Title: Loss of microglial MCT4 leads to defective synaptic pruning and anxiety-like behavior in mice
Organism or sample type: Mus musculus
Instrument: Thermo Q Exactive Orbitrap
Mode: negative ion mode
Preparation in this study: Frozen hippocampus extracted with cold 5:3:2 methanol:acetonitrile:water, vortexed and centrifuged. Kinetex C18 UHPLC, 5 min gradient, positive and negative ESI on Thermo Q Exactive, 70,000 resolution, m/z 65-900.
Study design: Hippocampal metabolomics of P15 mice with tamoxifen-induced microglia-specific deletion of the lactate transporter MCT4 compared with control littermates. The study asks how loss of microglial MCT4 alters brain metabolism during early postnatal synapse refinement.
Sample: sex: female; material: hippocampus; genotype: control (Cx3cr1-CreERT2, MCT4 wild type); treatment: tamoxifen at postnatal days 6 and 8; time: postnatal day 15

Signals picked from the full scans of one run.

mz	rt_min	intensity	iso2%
146.045	3.78	9.6e4	-
196.884	3.78	8.4e4	-
319.884	3.78	7.7e4	-
181.939	3.78	7.0e4	-
182.936	3.78	6.2e4	-
311.168	3.78	4.6e4	-
284.914	3.78	4.3e4	-
205.926	3.78	3.6e4	-
518.789	3.78	3.5e4	-
496.787	3.78	3.3e4	-
458.824	3.78	3.3e4	-
142.978	3.78	3.2e4	-
78.964	3.78	3.1e4	-
478.293	3.78	2.5e4	-
88.039	3.78	2.1e4	-
164.888	3.79	8.7e4	-
294.895	3.79	7.6e4	-
162.887	3.79	5.4e4	-
171.138	3.79	5.2e4	-
602.346	3.79	4.7e4	-
255.196	3.79	4.1e4	-
177.948	3.79	4.1e4	-
320.062	3.79	3.7e4	-
582.377	3.79	2.9e4	-
138.969	3.79	2.6e4	-
206.923	3.79	2.5e4	-
293.898	3.79	2.2e4	-
396.816	3.79	1.9e4	-
299.911	3.79	1.9e4	-
171.019	3.79	1.9e4	-
301.095	3.79	1.3e4	-
524.277	3.79	1.3e4	-
392.824	3.79	9.0e4	71
372.862	3.79	7.8e4	-
99.970	3.79	7.5e4	-
374.858	3.79	6.8e4	-
237.915	3.79	6.3e4	-
204.903	3.79	6.0e4	-
161.888	3.79	5.8e4	-
434.824	3.79	5.4e4	-
296.937	3.79	5.1e4	-
118.898	3.79	5.1e4	-
301.907	3.79	5.1e4	-
298.932	3.79	4.6e4	-
514.797	3.79	4.5e4	109
319.917	3.79	4.3e4	-
100.967	3.79	3.6e4	-
144.976	3.79	3.4e4	-
256.922	3.79	3.4e4	-
203.904	3.79	3.1e4	-
166.890	3.79	3.1e4	-
317.888	3.79	3.1e4	-
169.833	3.79	3.0e4	-
224.947	3.79	3.0e4	-
390.828	3.79	3.0e4	-
274.888	3.79	2.7e4	-
269.212	3.79	2.6e4	-
97.974	3.79	2.6e4	-
299.044	3.79	2.5e4	-
552.770	3.79	2.4e4	-
329.288	3.79	2.4e4	-
143.914	3.79	2.4e4	-
494.791	3.79	2.4e4	-
240.081	3.79	2.3e4	-
472.797	3.79	2.2e4	-
130.086	3.79	2.1e4	-
296.882	3.79	2.1e4	-
336.841	3.79	2.1e4	-
738.507	3.79	1.9e4	-
314.893	3.79	1.8e4	-
120.895	3.79	1.8e4	-
414.819	3.79	1.7e4	-
115.932	3.79	1.5e4	-
152.885	3.79	1.4e4	-
242.079	3.79	1.4e4	-
470.801	3.79	1.3e4	-
199.169	3.80	5.5e4	-
150.888	3.80	4.9e4	-
202.902	3.80	3.9e4	-
206.905	3.80	2.7e4	-
842.551	3.80	2.4e4	-
185.154	3.80	2.2e4	-
145.061	3.80	1.8e4	-
354.061	3.80	1.5e4	-
303.035	3.80	1.5e4	-
300.099	3.80	1.5e4	-
282.252	3.80	1.4e4	-
215.009	3.81	4.1e4	-
138.018	3.81	3.5e4	-
308.855	3.81	2.0e4	-
138.979	3.81	2.0e4	-
208.934	3.81	1.6e4	-
154.974	3.81	8.0e4	-
432.829	3.81	4.6e4	-
306.857	3.81	2.7e4	-
146.023	3.81	2.7e4	-
373.862	3.81	1.9e4	-
344.921	3.81	1.1e4	-
80.010	3.81	8.9e3	-
294.885	3.81	8.5e3	-
242.872	3.82	8.9e4	-
236.870	3.82	8.7e4	-
297.243	3.82	3.2e4	-
176.894	3.82	3.0e4	-
310.854	3.82	2.8e4	-
160.888	3.82	2.8e4	-
309.856	3.82	2.6e4	-
311.856	3.82	1.9e4	-
314.857	3.82	1.8e4	-
400.762	3.82	1.5e4	-
398.761	3.82	1.2e4	-
453.835	3.82	9.8e3	-
431.832	3.82	8.7e3	-
194.898	3.82	8.3e3	-
116.923	3.83	4.8e4	-
134.900	3.83	4.6e4	-
312.855	3.83	3.5e4	-
134.901	3.83	2.9e4	-
125.898	3.83	2.9e4	-
194.895	3.83	1.7e4	-
117.931	3.83	1.1e4	-
235.871	3.83	9.6e3	-
135.030	3.83	8.6e3	-
174.936	3.83	8.3e3	-
451.839	3.83	1.1e4	-
270.888	3.83	8.3e3	-
134.889	3.84	5.4e4	-
430.833	3.84	3.0e4	-
225.185	3.84	2.0e4	-
235.819	3.84	1.4e4	-
154.927	3.84	1.1e4	-
200.858	3.84	1.0e4	-
239.871	3.85	8.8e4	-
234.819	3.85	5.7e4	-
241.074	3.85	3.7e4	-
452.835	3.85	3.1e4	-
236.816	3.85	2.2e4	-
213.185	3.85	1.9e4	-
350.861	3.85	1.8e4	-
184.985	3.85	1.3e4	-
168.042	3.85	1.1e4	-
173.008	3.85	9.5e3	-
254.900	3.85	9.8e4	-
65.013	3.85	7.4e4	-
275.878	3.85	4.2e4	-
240.076	3.85	3.8e4	-
450.839	3.85	2.8e4	-
374.805	3.85	2.8e4	-
221.066	3.85	2.8e4	-
100.984	3.85	2.7e4	-
454.777	3.85	2.5e4	-
276.820	3.85	2.3e4	-
320.837	3.85	1.9e4	-
452.781	3.85	1.7e4	-
215.859	3.85	1.5e4	-
167.019	3.85	1.3e4	-
177.902	3.85	1.2e4	-
255.900	3.85	1.1e4	-
260.817	3.85	9.3e3	-
273.883	3.86	2.9e4	-
216.928	3.86	1.7e4	-
232.939	3.86	1.3e4	-
93.000	3.86	1.1e4	-
376.029	3.86	1.0e4	-
216.842	3.86	8.3e3	-
241.860	3.86	7.8e3	-
219.852	3.86	7.4e3	-
178.883	3.87	4.8e4	-
116.924	3.87	3.2e4	-
373.808	3.87	1.8e4	-
239.936	3.87	1.1e4	-
314.838	3.87	1.0e4	-
253.217	3.87	2.4e4	-
196.909	3.87	2.4e4	-
293.836	3.87	2.0e4	-
288.929	3.87	1.8e4	-
241.217	3.87	1.6e4	-
252.924	3.87	1.6e4	-
348.043	3.87	1.6e4	-
236.861	3.87	1.3e4	-
377.013	3.87	1.2e4	-
234.913	3.87	1.1e4	-
244.861	3.87	1.0e4	-
236.887	3.87	1.0e4	-
375.804	3.87	9.0e3	-
163.096	3.87	5.9e3	-
227.201	3.88	3.8e4	-
136.963	3.88	2.0e4	-
394.755	3.88	1.7e4	-
110.984	3.88	1.5e4	-
317.837	3.88	1.4e4	-
318.836	3.88	1.3e4	-
332.877	3.88	1.1e4	-
162.102	3.88	1.1e4	-
158.924	3.88	9.6e3	-
261.025	3.88	7.4e3	-
155.070	3.88	6.1e3	-
157.005	3.89	1.3e4	-
125.927	3.89	9.6e3	-
270.931	3.89	6.2e3	-
